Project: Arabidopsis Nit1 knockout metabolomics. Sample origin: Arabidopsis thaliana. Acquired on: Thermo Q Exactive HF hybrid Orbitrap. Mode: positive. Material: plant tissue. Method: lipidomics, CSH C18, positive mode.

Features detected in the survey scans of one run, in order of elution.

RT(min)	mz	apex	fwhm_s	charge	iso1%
1.58	370.296	1.5e6	3	1	24
1.58	458.348	1.0e6	3	1	31
1.58	502.374	9.6e5	3	1	31
1.58	326.269	5.3e5	4	1	20
1.59	375.251	1.7e6	3	1	25
1.59	414.322	1.1e6	3	1	29
1.59	242.285	9.3e5	3	1	17
1.60	163.133	1.4e6	13	-	-
1.61	299.258	1.3e6	4	1	16
1.61	344.316	5.6e5	5	1	18
1.61	284.332	5.3e5	2	1	21
1.62	352.246	6.8e5	3	1	16
1.63	375.322	1.9e6	3	1	22
1.63	702.472	1.9e6	5	1	43
1.63	172.133	8.6e5	3	1	11
1.66	314.269	7.0e5	3	1	23
1.67	393.279	3.8e6	3	1	27
1.67	427.267	2.1e6	7	1	21
1.67	375.268	1.9e6	3	1	29
1.67	422.312	1.3e6	7	-	-
1.67	402.358	8.0e5	3	1	27
1.67	450.343	7.0e5	7	-	-
1.68	370.296	2.7e6	3	1	25
1.68	391.225	6.9e5	3	1	28
1.69	353.269	1.3e6	3	1	27
1.69	398.327	5.7e5	3	1	30
1.70	692.451	1.1e6	3	1	40
1.70	660.425	2.0e6	3	1	36
1.70	163.133	1.4e6	22	-	-
1.70	682.407	5.3e5	3	1	37
1.72	127.586	6.4e5	3	-	-
1.72	600.327	5.2e5	3	1	26
1.73	590.297	7.0e5	3	1	30
1.73	530.349	1.0e6	3	1	36
1.73	485.291	5.7e5	3	1	35
1.74	372.348	1.7e6	3	1	22
1.75	174.128	4.5e6	3	1	15
1.76	718.467	1.4e6	4	1	35
1.76	325.235	9.8e5	3	1	14
1.77	141.001	3.1e6	22	-	-
1.81	427.267	1.3e6	3	1	28
1.81	422.312	9.5e5	3	1	22
1.82	149.024	5.1e6	17	-	-
1.84	401.284	7.8e5	3	1	37
1.84	676.420	7.9e5	3	1	42
1.86	149.024	4.5e6	4	-	-
1.88	812.509	1.1e6	4	1	43
1.88	424.364	6.5e5	3	1	29
1.88	380.337	8.0e5	3	-	-
1.89	523.247	2.0e6	3	1	30
1.89	529.328	1.4e6	3	-	-
1.89	572.396	1.1e6	3	1	58
1.89	337.201	1.0e6	3	1	22
1.89	666.435	1.0e6	3	1	36
1.89	336.311	9.9e5	3	1	17
1.89	275.259	8.5e5	3	1	20
1.89	292.285	6.6e5	2	1	17
1.90	435.290	5.8e5	5	1	38
1.94	770.462	7.4e5	3	1	47
1.95	579.367	1.7e6	3	1	44
1.96	574.411	1.5e6	3	1	40
1.96	602.444	1.3e6	3	1	44
1.97	149.024	4.7e6	6	-	-
1.97	798.493	4.5e6	3	1	50
1.97	628.437	5.1e5	3	1	41
1.98	507.272	1.9e6	3	1	29
1.98	485.291	1.6e6	3	1	39
1.99	285.222	8.3e5	3	1	23
2.01	306.301	9.6e5	6	1	19
2.01	350.327	8.4e5	6	1	23
2.03	617.421	1.2e6	11	-	-
2.03	377.267	1.0e6	2	1	20
2.03	289.274	9.5e5	6	1	20
2.05	259.206	2.8e6	3	1	19
2.07	704.487	4.0e6	3	1	45
2.07	618.425	5.5e5	11	1	51
2.08	530.349	2.0e6	2	1	48
2.08	507.272	1.9e6	2	1	33
2.08	502.317	1.1e6	2	1	39
2.08	485.290	1.1e6	3	1	33
2.08	141.001	3.2e6	5	-	-
2.11	255.232	1.3e6	2	1	19
2.11	479.353	7.3e5	3	1	36
2.11	300.290	6.8e5	3	1	18
2.11	537.356	6.7e5	3	1	40
2.12	623.408	3.5e6	7	1	45
2.12	524.372	6.6e5	3	1	23
2.14	360.363	6.3e5	2	1	23
2.15	377.267	4.7e6	3	1	24
2.15	372.311	1.3e6	3	1	24
2.15	306.301	6.4e5	4	1	19
2.15	355.285	5.6e5	3	1	16
2.15	289.274	5.1e5	4	1	19
2.16	141.001	2.9e6	5	1	7
2.16	706.404	5.8e5	3	1	49
2.17	662.440	4.0e6	3	1	37
2.17	684.422	1.0e6	3	1	40
2.18	565.405	3.4e6	3	1	45
2.18	181.122	1.5e6	3	1	11
2.19	283.206	5.4e5	3	2	47
2.20	485.290	6.6e5	4	1	31
2.21	507.272	6.4e5	6	1	41
2.22	720.482	1.6e6	4	1	39
2.25	403.354	5.9e5	2	1	27
2.26	200.165	5.9e5	2	-	-
2.28	623.408	4.3e6	3	1	43
2.28	260.238	1.2e6	3	1	22
2.29	565.405	5.2e6	3	1	43
2.29	181.123	2.7e6	3	1	13
2.29	438.379	7.6e5	3	1	21
2.29	646.484	7.1e5	3	1	47
2.29	801.478	5.2e5	3	1	50
2.29	256.264	4.1e6	3	1	18
2.29	427.304	8.7e5	3	1	25
2.29	394.353	7.3e5	3	1	25
2.30	350.327	5.8e5	3	1	24
2.31	678.436	1.5e6	3	1	42
2.31	507.272	8.3e5	4	1	37
2.31	387.280	7.4e5	3	1	30
2.31	530.348	6.2e5	3	1	41
2.31	485.290	5.4e5	3	1	27
2.32	814.524	1.1e6	3	1	55
2.32	420.332	6.2e5	3	1	32
2.33	324.363	7.7e5	3	1	25
2.35	141.001	3.1e6	8	-	-
2.37	312.363	1.5e6	3	1	20
2.39	681.367	5.2e5	4	-	-
2.39	141.001	3.3e6	4	1	7
2.39	181.123	3.2e6	3	1	13
2.39	424.264	1.5e6	3	1	35
2.39	283.206	1.1e6	2	2	33
2.39	337.272	6.4e5	4	1	28
2.40	360.348	1.8e6	3	1	20
2.40	599.411	1.3e6	8	-	-
2.40	315.290	9.7e5	3	1	19
2.40	354.337	7.3e5	3	1	21
2.40	265.253	6.8e5	3	1	18
2.40	332.316	5.8e5	3	1	22
2.41	772.477	1.3e6	3	1	46
2.42	822.491	8.9e5	2	1	47
2.43	497.363	1.1e6	2	1	35
2.45	415.300	1.7e6	3	1	37
2.45	353.267	5.4e5	4	1	22
2.45	1064.096	5.2e5	25	-	-
2.46	284.332	1.6e6	3	1	20
2.46	313.274	1.1e6	3	1	21
2.46	330.301	8.1e5	3	1	21
2.46	358.332	7.3e5	3	1	23
2.47	301.141	2.5e6	10	1	19
2.47	430.390	9.9e5	3	1	30
2.48	680.488	2.7e6	3	1	38
2.50	282.280	5.5e5	3	1	17
2.51	141.001	3.1e6	6	1	6
2.52	354.337	2.1e6	3	1	25
2.52	758.462	1.2e6	3	1	37
2.52	654.333	1.2e6	3	1	31
2.52	399.395	9.6e5	3	1	22
2.52	376.319	9.4e5	3	1	22
2.52	682.365	6.1e5	3	1	49
2.52	336.326	5.9e5	3	1	17
2.52	513.358	1.1e6	3	1	36
2.52	565.405	8.7e5	4	1	45
2.54	848.507	7.6e5	4	1	52
2.55	400.379	2.1e6	3	1	28
2.55	234.222	9.4e5	3	1	19
2.55	270.280	1.0e6	3	1	22
2.57	141.001	2.8e6	8	1	8
2.57	421.255	6.9e5	5	1	27
2.57	415.237	6.2e5	5	1	24
2.57	483.225	5.0e5	5	1	21
2.58	481.368	1.0e6	3	1	38
2.58	421.347	6.7e5	3	1	32
2.58	521.361	5.2e5	3	1	21
2.59	313.274	3.4e6	3	1	18
2.59	683.545	3.0e6	3	1	43
2.59	239.237	6.0e5	3	-	-
2.59	735.487	5.7e5	3	1	50
2.59	369.241	5.3e5	4	1	23
2.59	140.068	5.0e5	4	-	-
2.60	660.422	3.8e6	3	1	38
2.60	745.515	1.3e6	3	1	38
2.60	682.404	1.2e6	3	1	37
2.60	593.277	1.2e6	2	1	38
2.60	802.524	8.3e5	3	1	45
2.60	768.482	6.8e5	2	1	38
2.62	600.418	3.3e6	5	-	-
2.62	679.420	2.9e6	2	1	43
2.62	674.464	1.8e6	3	1	38
2.62	639.405	6.0e5	11	-	-
2.63	150.354	6.9e5	3	-	-
2.64	806.459	2.0e6	3	1	46
2.64	828.441	1.0e6	3	1	46
2.65	696.483	1.6e6	3	1	37
2.67	429.348	6.9e5	3	1	37
2.70	457.330	1.4e6	3	1	28
2.72	214.099	7.9e5	6	-	-
2.74	790.525	1.0e6	2	1	46
2.74	654.435	3.9e6	3	1	36
2.74	676.418	1.2e6	3	1	40
2.74	794.499	5.2e5	3	1	53
2.75	698.400	6.3e5	3	1	30
2.77	623.408	2.6e6	5	1	43
2.78	646.485	1.0e6	4	1	48
2.78	565.405	9.4e5	5	1	38
2.78	181.123	6.6e5	5	-	-
2.78	256.228	5.6e5	3	-	-
2.78	379.283	1.3e6	3	1	22
2.78	678.472	6.2e5	4	1	48
2.78	520.370	5.9e5	3	1	44
2.82	599.411	3.4e6	3	-	-
2.83	748.477	3.7e6	3	1	45
2.83	244.191	2.6e6	3	1	16
2.83	227.212	2.0e6	3	1	16
2.83	473.432	1.9e6	3	1	25
2.83	208.170	1.7e6	2	1	12
2.83	430.365	1.6e6	3	1	35
2.83	209.154	1.3e6	3	1	15
2.83	193.159	1.2e6	2	1	13
2.83	211.170	1.1e6	2	1	18
2.83	770.459	1.1e6	3	1	47
2.83	424.283	8.2e5	3	1	23
2.83	191.143	7.2e5	2	-	-
2.83	173.133	6.2e5	3	-	-
2.84	250.178	1.5e6	3	1	10
2.84	752.451	6.6e5	2	1	38
2.84	175.148	6.5e5	3	1	7
2.84	368.316	5.3e5	2	-	-
2.84	409.347	6.3e5	2	1	35
2.87	567.421	1.0e6	3	1	44
2.87	374.327	9.0e5	3	1	22
2.87	776.509	7.8e5	2	1	43
2.87	357.301	6.0e5	3	1	24
2.88	636.425	8.5e5	4	1	51
2.88	150.354	6.6e5	2	-	-
2.89	824.546	1.3e6	3	1	59
2.91	623.408	1.8e6	7	1	50
2.92	583.438	5.4e5	4	1	43
2.93	801.478	3.4e6	4	1	54
2.93	301.141	2.9e6	19	-	-
2.93	796.522	2.1e6	4	1	43
2.93	780.527	6.9e5	4	1	48
2.93	802.524	6.9e5	2	1	50
2.93	256.228	6.3e5	2	-	-
2.94	760.478	6.3e5	2	1	41
2.94	163.133	1.7e6	81	-	-
2.94	716.487	7.4e5	2	1	36
2.95	141.001	3.6e6	20	-	-
2.95	214.102	1.1e6	45	-	-
2.95	439.358	5.6e5	2	1	40
2.95	214.106	5.2e5	19	-	-
2.96	283.264	2.7e6	2	1	24
2.96	300.290	7.1e5	2	-	-
2.96	328.321	5.8e5	3	1	32
2.96	334.311	5.6e5	2	-	-
2.96	783.467	4.2e6	3	1	49
2.96	600.418	3.1e6	3	-	-
2.96	850.522	2.1e6	2	1	47
2.96	794.535	1.9e6	4	1	51
2.96	150.354	8.2e5	2	-	-
2.96	181.122	7.6e5	3	-	-
2.96	778.511	7.4e5	3	1	54
2.96	150.357	5.3e5	2	-	-
2.96	242.121	5.0e5	168	-	-
2.97	473.432	2.2e6	2	1	31
2.97	208.170	1.9e6	2	1	12
2.97	211.170	1.6e6	2	1	10
2.97	193.159	1.5e6	2	1	13
2.97	430.364	1.5e6	3	1	32
2.97	209.154	1.4e6	3	1	19
2.97	227.212	1.2e6	2	1	15
2.97	250.178	1.1e6	3	1	12
2.97	771.647	1.0e6	2	1	55
2.97	175.148	9.3e5	2	-	-
2.97	191.143	8.6e5	2	-	-
2.97	173.133	7.5e5	2	-	-
2.97	181.159	6.3e5	2	-	-
2.97	163.148	5.5e5	2	-	-
2.97	793.629	5.2e5	2	-	-
2.98	424.283	6.3e5	2	-	-
2.99	1162.000	6.0e5	2	-	-
2.99	1154.005	2.8e6	2	3	191
2.99	466.375	1.1e6	2	1	31
2.99	1161.666	7.0e5	2	1	45
2.99	1162.335	5.9e5	2	-	-
2.99	310.311	5.5e5	2	-	-
2.99	976.570	5.4e5	6	-	-
2.99	455.335	5.2e5	2	-	-
3.00	345.300	3.9e6	2	1	21
3.00	362.327	3.3e6	2	1	20
3.00	810.529	2.7e6	4	1	51
3.00	796.521	2.0e6	5	1	50
3.00	991.562	1.4e6	4	1	51
3.00	986.606	1.2e6	3	1	55
3.00	711.576	9.0e5	2	1	44
3.00	435.270	7.1e5	3	1	27
3.01	284.295	1.8e6	2	1	22
3.01	792.519	1.4e6	3	1	42
3.01	327.290	9.5e5	2	1	19
3.03	783.467	3.4e6	4	1	43
3.03	830.457	1.6e6	2	1	46
3.03	815.493	5.5e5	2	1	46
3.03	778.511	5.1e5	4	1	53
3.04	801.478	3.8e6	4	1	45
3.04	975.566	1.1e6	6	-	-
3.04	973.551	9.5e5	3	1	56
3.04	715.404	6.3e5	2	1	47
3.04	736.477	5.2e5	2	-	-
3.05	780.527	7.8e5	2	1	47
3.05	748.477	7.4e5	2	-	-
3.07	796.554	7.2e5	2	1	56
3.07	181.123	6.2e5	4	-	-
3.07	467.280	5.3e5	2	1	26
3.08	1076.901	3.1e6	2	3	208
3.08	311.237	3.1e6	2	1	25
3.08	1082.572	8.0e5	3	3	131
3.08	1084.233	5.6e5	2	3	169
3.09	352.394	1.6e6	2	1	26
3.09	780.527	1.5e6	2	1	49
3.09	607.293	6.0e5	2	-	-
3.09	302.145	5.5e5	8	-	-
3.10	379.264	2.1e6	2	1	31
3.10	450.380	1.9e6	3	1	28
3.10	599.411	1.7e6	3	-	-
3.10	300.145	9.1e5	169	-	-
3.10	363.269	8.0e5	2	1	25
3.10	415.342	6.1e5	3	-	-
3.10	478.411	5.2e5	2	1	36
3.11	584.420	2.6e6	8	-	-
3.12	437.343	7.0e5	3	1	29
3.13	440.789	6.0e5	2	2	41
3.13	363.251	5.1e5	1	-	-
3.14	341.269	1.7e6	2	1	21
3.14	441.394	6.7e5	2	1	31
3.14	754.467	2.3e6	2	1	43
3.14	636.448	1.6e6	2	1	42
3.14	641.403	1.5e6	2	1	40
3.14	567.421	1.2e6	3	1	49
3.14	788.544	9.2e5	3	1	44
3.14	812.507	6.7e5	2	-	-
3.14	481.368	5.3e5	2	1	41
3.15	479.252	1.9e6	3	1	28
3.15	650.464	1.6e6	2	1	31
3.15	655.419	1.3e6	2	1	37
3.15	708.519	1.1e6	2	-	-
3.15	483.264	6.0e5	3	-	-
3.15	770.534	5.6e5	2	1	42
3.16	489.281	1.7e6	4	1	37
3.16	783.466	1.4e6	2	1	64
3.16	778.509	5.9e5	2	-	-
3.16	265.253	5.3e5	3	-	-
3.17	437.267	4.2e6	3	1	22
3.17	826.561	3.7e6	2	1	48
3.17	600.418	3.2e6	5	-	-
3.17	1149.007	1.6e6	2	-	-
3.17	1149.342	1.4e6	2	-	-
3.17	1149.678	8.0e5	1	-	-
3.17	485.361	6.9e5	2	-	-
3.17	140.068	6.7e5	3	-	-
3.17	786.529	6.5e5	2	1	51
3.19	826.522	1.5e6	2	1	39
3.19	214.080	1.3e6	4	-	-
3.19	428.789	6.4e5	4	2	62
3.19	844.497	5.8e5	2	1	49
3.19	214.074	5.2e5	4	-	-
3.19	852.576	2.6e6	3	1	53
3.19	822.567	1.5e6	9	1	55
3.19	359.316	1.1e6	2	-	-
3.19	803.494	5.4e5	3	-	-
3.21	583.416	5.3e6	6	-	-
3.21	828.494	1.9e6	2	-	-
3.21	407.368	6.5e5	7	-	-
3.21	833.450	5.2e5	2	1	39
3.21	385.311	5.1e5	2	-	-
3.22	796.550	4.4e6	4	1	46
3.22	666.472	3.6e6	2	1	34
3.22	478.390	9.8e5	7	-	-
3.22	366.264	7.4e5	17	1	24
3.22	724.514	5.1e5	2	-	-
3.22	301.141	2.9e6	4	1	17
3.22	436.343	1.9e6	4	1	30
3.22	413.267	1.7e6	4	1	26
3.22	688.454	1.2e6	2	1	38
3.22	722.477	1.1e6	2	1	47
3.22	818.530	6.8e5	2	1	51
3.22	325.221	6.4e5	5	-	-
3.22	425.379	6.4e5	6	1	32
3.23	441.797	1.9e6	3	2	57
3.23	830.556	1.6e6	3	1	46
3.23	922.579	1.3e6	3	1	47
3.23	975.566	7.0e5	3	1	56
3.23	565.405	5.1e5	3	1	28
3.24	806.457	1.6e6	2	1	54
3.24	433.799	1.4e6	4	2	51
3.24	410.778	1.0e6	4	2	49
3.25	181.122	1.8e6	3	1	12
3.25	783.467	1.2e6	2	-	-
3.25	190.620	8.7e5	2	-	-
3.25	190.625	5.6e5	2	-	-
3.25	812.545	4.9e6	3	1	37
3.25	848.581	4.6e6	5	1	55
